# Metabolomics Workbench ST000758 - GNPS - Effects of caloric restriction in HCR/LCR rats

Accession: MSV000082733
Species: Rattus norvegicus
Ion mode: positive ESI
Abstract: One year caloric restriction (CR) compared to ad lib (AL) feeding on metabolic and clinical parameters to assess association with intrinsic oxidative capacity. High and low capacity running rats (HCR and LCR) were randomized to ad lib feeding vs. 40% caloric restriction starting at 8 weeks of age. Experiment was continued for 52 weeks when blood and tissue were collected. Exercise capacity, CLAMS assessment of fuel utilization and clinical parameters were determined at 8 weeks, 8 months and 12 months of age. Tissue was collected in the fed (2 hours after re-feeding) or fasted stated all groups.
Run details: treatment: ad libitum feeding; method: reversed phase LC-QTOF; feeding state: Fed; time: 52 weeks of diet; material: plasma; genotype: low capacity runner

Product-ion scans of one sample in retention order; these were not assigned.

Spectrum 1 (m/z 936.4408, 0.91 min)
Mass,relative abundance %
119.086,7.8
135.080,2.2
281.140,6.2
393.084,8.9
415.211,100.0
432.239,26.1
449.148,47.4
505.216,7.2
522.237,23.6
919.414,2.7
936.442,43.2

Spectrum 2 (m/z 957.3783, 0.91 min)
Mass,relative abundance %
453.166,100.0
487.104,2.9
543.169,12.0
957.375,23.5

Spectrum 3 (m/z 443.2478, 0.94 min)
Mass,relative abundance %
59.064,55.0
91.054,2.5
119.086,45.5
135.085,3.7
147.111,2.6
147.121,8.2
198.955,3.0
230.247,3.2
251.104,3.4
291.122,4.8
296.955,2.7
298.138,2.8
301.060,2.8
305.237,2.8
323.224,2.9
339.010,6.5
357.009,11.7
365.183,100.0
366.198,6.1
381.183,5.5
383.187,58.3
383.213,4.5
398.198,7.1
425.141,4.4
425.275,11.0
425.339,9.1
426.213,2.2
426.283,6.6

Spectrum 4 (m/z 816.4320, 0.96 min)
Mass,relative abundance %
119.087,22.5
133.064,12.4
251.127,48.8
261.112,13.8
263.128,13.4
281.136,9.8
312.255,3.6
323.182,4.8
371.185,3.6
385.203,32.5
397.202,9.7
400.201,3.7
401.192,12.1
402.185,4.5
402.229,30.7
415.210,100.0
418.206,3.8
432.237,41.2
438.203,3.6
439.248,41.5
454.184,3.8
456.270,3.3
457.254,16.7
474.281,44.5
495.215,4.6
496.215,9.8
522.240,4.5
816.438,43.2

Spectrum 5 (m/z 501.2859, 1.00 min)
Mass,relative abundance %
59.063,32.6
102.130,14.9
103.131,5.8
119.085,29.6
133.064,7.6
133.099,5.0
160.990,4.7
163.075,3.5
296.251,3.8
297.140,3.3
309.184,3.8
313.059,5.8
319.086,3.4
337.208,7.0
381.102,10.7
415.210,30.3
419.191,4.5
423.151,3.4
423.172,10.4
440.961,3.4
441.123,100.0
441.198,30.1
441.270,10.0
441.297,4.6
445.153,32.5
445.186,3.5
483.297,6.0
484.273,8.4

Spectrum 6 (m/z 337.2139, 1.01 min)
Mass,relative abundance %
77.045,2.0
83.048,2.0
117.073,2.4
119.082,1.2
119.092,0.6
128.059,3.8
131.091,6.8
133.067,7.0
133.097,1.3
139.126,2.7
144.091,3.7
146.104,1.4
155.097,3.5
157.015,1.4
162.099,2.1
163.014,2.2
171.113,2.2
175.014,5.2
185.094,2.3
207.181,2.4
216.946,5.8
256.957,1.8
279.095,2.8
295.206,5.8
302.218,19.6
319.258,9.5
337.210,100.0

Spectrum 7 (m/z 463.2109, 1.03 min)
Mass,relative abundance %
59.063,25.2
119.083,9.5
325.208,11.7
342.029,12.0
342.985,16.1
343.233,16.1
360.028,4.1
361.222,8.2
403.162,8.7
422.172,8.9
428.220,22.4
428.261,17.9
430.096,27.0
446.112,27.5
463.206,100.0

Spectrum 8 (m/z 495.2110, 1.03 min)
Mass,relative abundance %
86.097,1.1
124.998,2.3
184.072,42.9
185.078,12.4
337.207,1.2
366.171,0.9
434.940,1.7
435.156,2.6
435.174,2.9
477.313,4.2
478.365,1.0
495.213,100.0

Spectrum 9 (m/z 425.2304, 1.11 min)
Mass,relative abundance %
83.087,1.5
119.087,7.3
129.072,3.8
133.060,5.8
133.067,8.7
133.089,7.7
145.102,4.0
149.024,6.1
151.077,10.3
154.966,6.3
159.116,47.4
159.137,6.3
161.132,2.1
169.103,9.8
187.110,58.0
195.115,7.0
233.116,10.2
240.155,10.4
275.151,2.8
275.166,5.6
291.166,18.6
296.894,8.7
408.332,10.2
425.224,100.0

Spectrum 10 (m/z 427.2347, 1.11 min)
Mass,relative abundance %
59.063,33.6
114.094,3.7
119.081,5.0
133.064,2.7
290.209,5.2
307.119,1.3
329.113,12.5
381.318,4.5
385.175,1.5
385.196,4.5
392.321,1.5
410.395,6.2
427.236,100.0

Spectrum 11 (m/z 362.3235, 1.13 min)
Mass,relative abundance %
81.072,1.9
91.055,1.9
98.981,3.4
102.970,1.8
105.066,3.1
133.103,4.5
146.120,2.4
181.120,1.7
197.133,1.8
213.181,4.4
240.986,3.9
241.991,10.3
256.265,8.0
258.991,5.6
260.966,4.2
291.190,2.2
291.202,7.7
300.289,34.5
302.138,2.3
302.212,6.0
304.226,4.5
309.220,9.9
327.213,3.9
327.242,5.7
327.257,5.1
344.295,7.2
345.264,2.4
362.328,100.0

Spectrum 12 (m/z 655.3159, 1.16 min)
Mass,relative abundance %
184.073,10.5
227.035,1.5
274.264,1.3
274.277,2.7
275.278,1.2
335.179,1.3
369.185,3.2
415.218,2.0
457.254,2.1
487.138,3.2
513.148,1.1
533.266,1.1
539.092,2.8
543.186,16.2
550.319,1.1
550.331,1.9
568.339,48.6
568.377,1.1
594.297,2.3
595.144,2.9
595.261,14.5
595.320,2.4
595.375,1.2
599.225,2.0
599.256,16.9
638.402,1.8
655.315,100.0

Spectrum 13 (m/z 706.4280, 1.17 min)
Mass,relative abundance %
184.073,19.9
274.268,0.9
274.282,0.7
292.225,12.8
310.249,3.2
507.241,1.2
532.292,2.0
532.306,1.8
566.333,1.8
566.404,1.8
608.294,1.9
644.171,2.0
644.420,3.9
644.446,2.0
646.288,5.2
688.374,1.4
688.406,0.7
706.429,100.0

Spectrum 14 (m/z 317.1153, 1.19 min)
Mass,relative abundance %
70.072,2.3
79.057,1.2
81.069,1.9
95.095,2.0
96.088,2.0
98.975,2.8
121.103,3.1
123.117,6.2
136.930,2.4
183.121,8.5
189.132,6.7
194.964,1.9
196.913,5.9
196.950,8.3
214.960,4.1
214.976,2.0
236.243,6.4
236.254,2.1
246.228,2.2
256.277,3.3
256.963,46.9
257.160,2.2
264.242,15.8
274.979,19.2
282.253,30.1
299.267,3.6
300.263,27.2
317.117,100.0

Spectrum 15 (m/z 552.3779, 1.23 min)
Mass,relative abundance %
104.106,5.5
184.072,23.3
274.275,10.6
311.255,4.7
476.312,10.8
479.209,2.7
493.249,2.3
494.322,100.0

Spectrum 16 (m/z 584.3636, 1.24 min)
Mass,relative abundance %
86.096,1.7
104.108,9.9
164.952,2.0
184.073,5.0
371.232,2.4
482.333,1.0
510.280,1.4
524.203,1.8
524.233,2.9
525.219,41.2
544.348,1.5
554.331,2.8
566.315,4.2
582.502,3.3
584.369,100.0

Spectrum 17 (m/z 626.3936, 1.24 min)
Mass,relative abundance %
104.108,4.7
184.074,10.9
510.294,2.4
550.325,5.3
566.308,4.7
566.533,2.1
568.339,100.0
626.385,10.7

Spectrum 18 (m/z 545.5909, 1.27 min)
Mass,relative abundance %
86.098,4.7
104.108,20.4
105.110,5.2
125.000,8.1
166.062,2.1
184.073,100.0
185.076,33.8
258.109,2.3
527.332,55.2
543.595,5.9

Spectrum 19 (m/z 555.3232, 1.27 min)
Mass,relative abundance %
104.107,9.9
124.999,2.1
184.072,10.8
195.056,3.6
240.100,3.0
327.215,2.4
361.284,2.5
482.178,2.1
483.248,3.6
486.286,2.9
495.159,2.2
495.168,3.3
502.319,2.6
502.341,2.2
507.244,20.3
511.270,2.9
520.344,11.3
526.314,5.2
526.330,8.8
531.242,4.1
534.270,3.0
538.293,5.3
542.329,13.1
543.308,3.8
543.331,5.3
544.339,57.3
550.337,6.1
555.323,100.0

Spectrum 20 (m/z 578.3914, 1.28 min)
Mass,relative abundance %
104.107,2.1
184.073,13.2
451.164,3.8
502.330,4.9
520.339,100.0
561.268,2.5
578.394,10.3

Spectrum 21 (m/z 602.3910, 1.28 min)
Mass,relative abundance %
104.107,2.7
184.073,11.8
526.327,4.6
544.339,100.0
602.389,9.0

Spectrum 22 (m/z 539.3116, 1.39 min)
Mass,relative abundance %
86.098,1.0
104.108,8.6
124.997,0.6
163.015,0.5
166.064,0.5
181.028,0.5
184.074,1.6
240.102,3.0
286.935,0.6
313.269,1.4
319.195,3.3
337.208,0.6
337.276,1.8
343.194,0.7
371.177,0.6
439.189,0.8
455.186,4.7
473.187,1.9
499.218,1.9
500.773,0.9
502.256,2.1
502.332,10.1
509.773,4.9
520.351,1.4
526.314,0.7
526.339,0.6
534.283,0.6
539.313,100.0

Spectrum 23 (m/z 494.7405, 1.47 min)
Mass,relative abundance %
60.085,8.3
104.109,18.6
124.998,3.3
166.063,3.3
184.074,100.0
258.113,2.0
311.257,5.9
421.238,2.6
476.286,3.7
476.320,27.8
476.386,2.8
477.303,4.2
477.361,3.7

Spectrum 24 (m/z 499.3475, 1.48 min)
Mass,relative abundance %
86.099,2.0
125.000,1.1
127.003,0.7
184.074,33.9
185.076,19.2
186.076,23.6
187.081,5.0
189.134,0.8
313.268,0.7
328.215,1.1
443.273,2.1
481.335,4.2
482.383,0.9
496.335,2.6
496.350,0.7
497.742,0.9
499.348,100.0

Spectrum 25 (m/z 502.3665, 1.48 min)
Mass,relative abundance %
86.097,3.8
89.061,2.9
104.107,3.6
131.008,5.9
133.086,3.9
165.089,3.3
247.203,3.0
257.247,3.6
291.233,5.2
313.274,48.6
319.283,18.6
359.210,17.7
361.273,6.7
399.240,3.4
399.255,2.2
443.274,100.0
484.275,2.6
485.347,46.6

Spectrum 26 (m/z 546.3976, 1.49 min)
Mass,relative abundance %
86.097,3.5
104.108,15.1
125.000,4.6
184.074,100.0
258.110,2.3
363.291,2.3
528.344,34.0
529.374,7.5
544.603,2.7

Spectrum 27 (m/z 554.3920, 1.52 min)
Mass,relative abundance %
104.107,2.0
184.073,24.4
478.328,6.4
496.340,100.0
554.392,11.8

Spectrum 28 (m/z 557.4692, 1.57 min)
Mass,relative abundance %
89.060,16.9
90.063,2.9
133.085,33.6
134.089,9.0
177.111,19.4
178.113,6.1
184.073,4.1
221.136,3.2
222.140,3.0
283.178,3.3
284.184,5.1
327.202,6.5
353.216,3.0
371.226,71.5
372.229,100.0
499.347,10.8
526.299,3.2
527.302,6.4
535.282,2.6
540.418,22.0

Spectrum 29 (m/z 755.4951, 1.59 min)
Mass,relative abundance %
104.107,5.5
184.071,10.3
330.031,1.1
386.052,1.4
459.247,13.3
460.248,4.1
478.323,8.3
479.351,1.2
496.338,42.2
497.341,16.3
497.519,1.0
507.336,1.1
507.820,1.1
518.318,48.1
519.323,23.3
520.323,1.1
598.275,1.1
701.376,1.9
753.070,1.2
755.488,100.0

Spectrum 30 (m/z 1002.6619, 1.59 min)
Mass,relative abundance %
104.107,0.7
184.072,0.6
459.241,0.8
478.318,0.8
496.336,7.8
506.359,0.8
510.352,1.1
518.321,3.6
754.992,1.0
910.547,0.5
991.665,19.5
992.681,1.1
1002.654,100.0

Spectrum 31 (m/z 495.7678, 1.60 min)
Mass,relative abundance %
86.098,5.6
104.108,24.2
125.000,7.6
166.062,2.2
184.074,100.0
258.110,3.5
313.274,8.5
419.256,3.4
478.329,41.4

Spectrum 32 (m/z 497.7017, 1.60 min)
Mass,relative abundance %
60.083,3.1
86.098,8.6
87.101,3.2
104.108,31.6
105.111,14.2
125.000,14.3
166.062,4.9
184.073,100.0
185.076,56.0
258.109,5.6
259.113,3.0
313.273,5.0
314.276,15.4
420.258,6.7
479.331,86.8
495.752,9.8

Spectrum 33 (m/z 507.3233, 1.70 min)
Mass,relative abundance %
60.086,0.6
86.097,1.9
104.108,10.4
105.111,0.9
124.999,1.5
181.025,1.0
182.994,0.8
184.075,6.6
195.058,1.7
240.097,2.5
283.271,1.2
313.274,3.1
321.662,0.8
329.233,1.1
342.180,0.9
359.182,0.8
459.245,15.1
462.283,6.0
477.786,4.6
478.330,22.0
480.287,2.8
480.311,2.1
494.762,1.0
496.301,2.4
496.339,28.1
498.325,6.7
505.704,2.0
507.327,100.0

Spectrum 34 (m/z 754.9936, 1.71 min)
Mass,relative abundance %
104.108,5.4
184.072,6.8
386.061,1.9
459.249,10.7
478.327,8.8
496.341,57.1
497.348,1.3
507.321,1.3
518.322,46.3
522.351,5.1
724.903,1.5
754.994,100.0

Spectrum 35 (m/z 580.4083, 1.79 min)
Mass,relative abundance %
104.108,3.0
184.074,14.9
504.346,6.9
522.356,100.0

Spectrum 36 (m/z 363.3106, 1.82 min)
Mass,relative abundance %
59.064,10.2
81.069,5.1
89.058,24.2
89.065,3.6
133.085,9.9
177.108,10.1
195.124,100.0
292.199,11.4
303.220,54.2
345.251,10.6
363.306,97.1

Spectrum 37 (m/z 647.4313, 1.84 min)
Mass,relative abundance %
184.072,14.0
185.077,2.6
343.196,100.0
361.204,4.1
464.292,2.0
588.342,2.8

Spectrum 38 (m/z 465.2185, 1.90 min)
Mass,relative abundance %
119.087,16.3
131.084,6.2
149.051,5.1
165.045,2.6
167.066,2.2
193.101,4.9
197.072,11.5
205.100,2.7
208.118,2.4
220.123,39.1
221.132,3.5
223.150,13.3
225.066,6.6
234.139,2.1
235.149,100.0
236.150,2.6
237.165,26.1
259.013,2.4
281.104,8.4
299.116,7.2
313.134,14.6
331.146,57.1
343.186,2.5
345.200,11.6
405.254,5.4
448.353,2.1
465.222,30.1

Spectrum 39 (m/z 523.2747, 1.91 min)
Mass,relative abundance %
86.097,3.2
104.108,20.3
105.110,5.2
125.000,5.0
184.074,100.0
185.077,27.3
258.109,2.5
340.293,5.0
505.348,51.9
521.683,4.6

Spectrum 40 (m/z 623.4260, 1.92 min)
Mass,relative abundance %
86.099,4.1
124.999,3.6
166.064,2.7
184.074,80.4
185.076,18.2
319.198,3.4
343.194,100.0
343.234,3.0
361.200,5.1
496.348,3.1
497.338,2.1
497.356,2.1
522.356,11.6
522.394,2.4
536.363,4.3
540.309,2.2
548.368,2.2
561.308,5.0
605.409,2.3

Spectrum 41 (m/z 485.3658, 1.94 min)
Mass,relative abundance %
104.107,5.5
105.113,0.6
106.118,2.3
184.067,3.7
185.083,0.7
236.156,0.8
282.258,3.7
320.199,1.0
332.142,3.0
365.265,4.2
414.281,4.4
425.207,10.1
468.320,2.4
485.365,100.0

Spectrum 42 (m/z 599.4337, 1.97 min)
Mass,relative abundance %
104.106,3.1
163.112,6.4
184.074,12.9
185.078,5.8
219.174,12.8
297.252,2.9
319.195,100.0
337.206,26.9
346.189,5.5
364.183,8.4
435.168,2.4
459.254,6.6
470.229,16.9
482.358,7.8
492.360,3.3
510.349,7.8
511.363,15.7
512.362,31.3
526.294,16.7
529.325,7.9
539.222,2.6
539.350,3.5
581.396,2.7
582.342,2.7
599.434,65.3

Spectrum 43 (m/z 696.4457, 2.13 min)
Mass,relative abundance %
184.073,35.1
524.372,1.8
543.345,3.4
618.373,2.8
643.455,1.8
660.421,72.1
661.421,2.9
678.427,8.4
696.445,100.0

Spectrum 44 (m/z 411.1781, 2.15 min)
Mass,relative abundance %
89.061,2.5
105.071,2.7
123.080,2.0
133.066,60.4
149.020,18.8
150.029,7.6
167.029,5.7
261.114,4.3
262.153,1.4
277.114,11.8
296.188,7.6
323.238,12.8
324.234,1.6
351.197,5.0
394.323,7.9
411.181,100.0

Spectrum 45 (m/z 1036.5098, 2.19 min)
Mass,relative abundance %
119.086,3.8
263.126,2.1
307.119,2.2
397.200,6.4
411.178,3.4
531.273,100.0
547.268,2.1
548.298,43.8
1036.500,26.8

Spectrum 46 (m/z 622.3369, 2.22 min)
Mass,relative abundance %
104.107,2.0
162.947,1.6
184.073,21.5
185.074,1.0
236.983,1.3
240.099,0.7
296.057,0.6
323.225,1.1
403.190,1.0
447.219,1.7
459.220,3.4
465.233,0.9
477.234,1.8
503.244,3.5
506.293,5.1
524.376,1.4
562.272,0.6
562.313,6.7
562.346,1.2
563.252,1.1
613.354,0.7
620.417,0.9
622.340,100.0

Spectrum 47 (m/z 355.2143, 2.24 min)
Mass,relative abundance %
295.196,100.0
313.207,38.4
331.218,2.5

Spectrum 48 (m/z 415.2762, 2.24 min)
Mass,relative abundance %
295.195,100.0
312.224,2.1
313.207,40.7
331.216,2.3
355.216,22.3
355.255,2.2
373.227,7.9
397.296,2.2
415.281,54.2

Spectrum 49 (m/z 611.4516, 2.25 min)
Mass,relative abundance %
184.074,33.6
295.195,50.0
313.204,19.1
355.224,3.6
373.227,2.0
506.363,3.6
522.713,2.2
524.369,100.0
551.435,50.2
553.247,3.7
569.443,8.3
611.454,9.7

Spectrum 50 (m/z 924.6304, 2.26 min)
Mass,relative abundance %
104.114,2.9
184.073,7.6
195.121,29.1
377.326,65.7
394.355,100.0
394.379,5.3
487.274,27.6
524.373,7.7
546.350,80.5
547.372,7.9
548.354,2.6
741.500,11.5
864.550,5.0
865.422,5.0
865.480,5.0
906.509,6.8
906.532,10.1
906.581,21.1

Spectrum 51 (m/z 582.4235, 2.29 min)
Mass,relative abundance %
184.073,22.9
506.360,5.9
524.372,100.0
582.426,11.2
